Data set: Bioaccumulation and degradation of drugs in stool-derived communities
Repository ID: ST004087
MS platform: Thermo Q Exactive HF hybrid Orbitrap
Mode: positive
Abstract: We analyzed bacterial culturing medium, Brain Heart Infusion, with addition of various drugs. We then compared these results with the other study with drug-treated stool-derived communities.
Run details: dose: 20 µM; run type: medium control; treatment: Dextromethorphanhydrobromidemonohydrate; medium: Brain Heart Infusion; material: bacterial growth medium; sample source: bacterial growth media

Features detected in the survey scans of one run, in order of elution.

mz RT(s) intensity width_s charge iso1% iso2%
147.984 28 4.1e5 6 - - -
379.963 28 4.1e5 2 - - -
147.092 28 4.0e5 4 - - -
167.090 28 3.9e5 8 - - -
105.954 28 3.6e5 6 - - -
258.006 28 3.4e5 4 - - -
255.076 29 2.2e6 2 - - -
201.123 29 5.9e5 3 - - -
680.480 29 4.3e5 7 - - -
244.072 29 3.8e5 2 - - -
315.192 29 8.9e5 3 - - -
228.123 29 7.7e5 4 - - -
230.175 29 5.7e5 2 - - -
327.192 30 7.7e5 3 - - -
120.066 30 5.7e5 13 - - -
442.984 30 4.7e5 3 - - -
239.011 30 4.6e5 5 - - -
301.176 30 1.6e6 2 - - -
215.085 30 1.4e6 7 - - -
199.001 30 9.9e5 2 - - -
216.159 30 6.7e5 2 - - -
214.107 30 6.6e5 5 - - -
173.985 30 4.5e5 2 - - -
342.932 30 4.1e5 2 - - -
99.513 30 4.0e5 4 - - -
301.905 30 3.8e5 2 - - -
197.001 30 4.7e6 2 - - -
155.974 30 1.7e6 2 - - -
303.043 30 1.1e6 2 - - -
340.223 30 1.1e6 3 - - -
253.155 30 8.1e5 5 - - -
264.160 30 6.4e5 3 - - -
297.053 30 6.2e5 5 - - -
384.347 30 5.0e5 10 - - -
407.946 30 4.7e5 4 - - -
262.107 30 4.4e5 3 - - -
214.144 30 4.0e5 4 - - -
111.020 31 1.7e6 4 - - -
110.522 31 1.1e6 4 - - -
133.105 31 9.7e5 14 - - -
